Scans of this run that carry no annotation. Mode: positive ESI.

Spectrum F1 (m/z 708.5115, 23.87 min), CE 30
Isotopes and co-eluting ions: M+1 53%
[249.867,30]
[321.177,30]
[323.970,30]
[495.265,77]
[551.330,100]
[607.399,50]

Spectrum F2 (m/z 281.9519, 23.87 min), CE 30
[104.993,100]
[182.195,26]
[227.996,27]

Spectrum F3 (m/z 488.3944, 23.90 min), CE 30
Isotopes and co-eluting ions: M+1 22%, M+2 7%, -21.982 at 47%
[58.659,89]
[60.185,97]
[65.531,90]
[78.659,95]
[138.803,92]
[304.514,100]

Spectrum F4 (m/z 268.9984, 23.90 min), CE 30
[64.957,31]
[97.018,33]
[104.992,100]
[234.839,32]

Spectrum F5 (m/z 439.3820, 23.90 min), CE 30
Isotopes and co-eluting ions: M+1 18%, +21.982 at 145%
[62.067,97]
[68.447,82]
[71.515,95]
[150.486,98]
[214.747,100]

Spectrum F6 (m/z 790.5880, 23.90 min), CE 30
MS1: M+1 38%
[82.995,88]
[89.060,100]
[133.086,97]
[539.684,85]
[741.198,90]

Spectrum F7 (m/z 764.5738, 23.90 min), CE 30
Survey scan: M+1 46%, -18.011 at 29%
[102.128,100]
[110.990,3]
[119.160,3]
[386.207,3]
[458.227,3]
[524.626,3]

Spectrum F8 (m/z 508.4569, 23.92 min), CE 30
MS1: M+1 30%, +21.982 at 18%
[88.112,100]
[116.720,50]
[118.124,55]
[263.893,48]

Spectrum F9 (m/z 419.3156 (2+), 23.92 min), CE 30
[91.541,78]
[147.291,100]
[254.458,93]

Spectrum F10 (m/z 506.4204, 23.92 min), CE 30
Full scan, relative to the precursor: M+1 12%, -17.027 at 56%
[57.948,45]
[75.983,50]
[88.112,100]
[102.939,46]
[171.912,54]

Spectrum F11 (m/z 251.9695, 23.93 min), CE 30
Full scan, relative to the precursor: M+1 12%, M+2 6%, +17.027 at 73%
[72.157,18]
[80.029,20]
[98.796,17]
[102.128,100]
[123.011,17]

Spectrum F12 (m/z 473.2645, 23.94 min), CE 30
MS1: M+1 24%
[59.060,100]
[270.261,17]
[400.234,18]

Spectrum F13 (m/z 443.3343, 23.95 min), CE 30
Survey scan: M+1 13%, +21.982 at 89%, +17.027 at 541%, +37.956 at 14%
[52.185,28]
[61.680,27]
[93.154,21]
[117.967,21]
[443.335,100]

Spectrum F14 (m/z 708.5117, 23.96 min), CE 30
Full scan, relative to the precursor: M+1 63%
[89.923,34]
[106.970,41]
[151.993,38]
[223.227,38]
[495.267,100]
[551.326,75]
[607.398,81]
[663.461,40]

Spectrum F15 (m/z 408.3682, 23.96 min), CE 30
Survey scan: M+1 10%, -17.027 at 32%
[96.934,78]
[98.406,100]
[115.251,91]
[124.406,90]
[168.315,89]
[245.021,89]
[334.174,80]

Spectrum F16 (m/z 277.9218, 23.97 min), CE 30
[107.967,100]
[135.681,17]
[162.694,18]
[218.453,19]

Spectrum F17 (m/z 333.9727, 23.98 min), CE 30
[50.777,38]
[79.270,35]
[104.992,100]
[109.378,36]
[124.232,38]

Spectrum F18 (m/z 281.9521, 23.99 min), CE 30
[52.456,28]
[57.329,33]
[60.488,29]
[61.830,35]
[72.449,35]
[77.141,31]
[104.993,100]
[212.919,35]

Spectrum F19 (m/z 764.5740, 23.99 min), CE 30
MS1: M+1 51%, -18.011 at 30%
[93.128,3]
[102.127,100]
[393.787,3]
[502.234,3]

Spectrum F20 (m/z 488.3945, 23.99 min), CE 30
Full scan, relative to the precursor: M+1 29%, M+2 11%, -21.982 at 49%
[87.044,79]
[184.860,100]
[334.188,80]

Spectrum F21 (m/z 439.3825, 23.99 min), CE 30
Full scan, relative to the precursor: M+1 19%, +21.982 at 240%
[56.778,73]
[59.508,72]
[104.183,68]
[133.086,92]
[159.514,78]
[202.954,69]
[240.155,100]

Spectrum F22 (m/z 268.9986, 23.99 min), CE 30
[53.076,20]
[61.908,19]
[64.446,20]
[64.647,22]
[72.218,20]
[89.244,21]
[104.992,100]
[106.317,21]

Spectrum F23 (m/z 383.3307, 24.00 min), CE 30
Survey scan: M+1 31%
[70.949,12]
[247.245,15]
[298.910,12]
[383.332,100]

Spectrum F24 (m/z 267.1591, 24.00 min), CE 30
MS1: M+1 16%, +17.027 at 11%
[65.085,85]
[79.241,93]
[114.992,96]
[147.339,93]
[211.832,100]

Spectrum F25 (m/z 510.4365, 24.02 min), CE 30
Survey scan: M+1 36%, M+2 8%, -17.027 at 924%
[82.596,100]
[97.458,93]
[124.690,86]

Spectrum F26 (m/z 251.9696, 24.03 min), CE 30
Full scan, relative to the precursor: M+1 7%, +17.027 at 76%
[64.685,15]
[65.500,14]
[78.791,18]
[85.485,18]
[92.102,17]
[101.459,16]
[102.127,100]
[124.838,16]
[238.418,14]

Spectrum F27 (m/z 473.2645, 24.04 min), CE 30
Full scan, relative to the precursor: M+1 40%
[59.060,100]
[59.224,19]
[76.310,20]
[127.501,19]
[390.775,21]

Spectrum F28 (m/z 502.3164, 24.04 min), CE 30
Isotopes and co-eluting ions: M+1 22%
[68.001,34]
[88.112,100]
[120.918,34]
[135.851,33]
[339.241,34]

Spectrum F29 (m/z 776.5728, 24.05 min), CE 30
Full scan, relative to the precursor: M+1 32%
[89.059,100]
[133.086,84]
[134.945,64]
[137.848,70]
[237.137,72]
[266.717,71]
[519.112,75]

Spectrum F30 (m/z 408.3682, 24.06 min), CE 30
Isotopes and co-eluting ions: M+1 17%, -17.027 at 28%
[92.069,60]
[98.108,72]
[195.125,100]
[251.254,69]

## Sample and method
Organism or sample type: Caenorhabditis elegans
MS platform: Thermo Orbitrap ID-X Tribrid
Sample: genotype: osm-8(dr170) mutant; material: whole worms (day 1 adults); medium: NGM plates with OP50, 51 mM NaCl; time: day 1 adult; method: positive mode lipidomics, C18; chromatography: Reversed phase; Thermo Accucore Vanquish C18+ UHPLC (100 x 2.1mm, 1.5um)
Title: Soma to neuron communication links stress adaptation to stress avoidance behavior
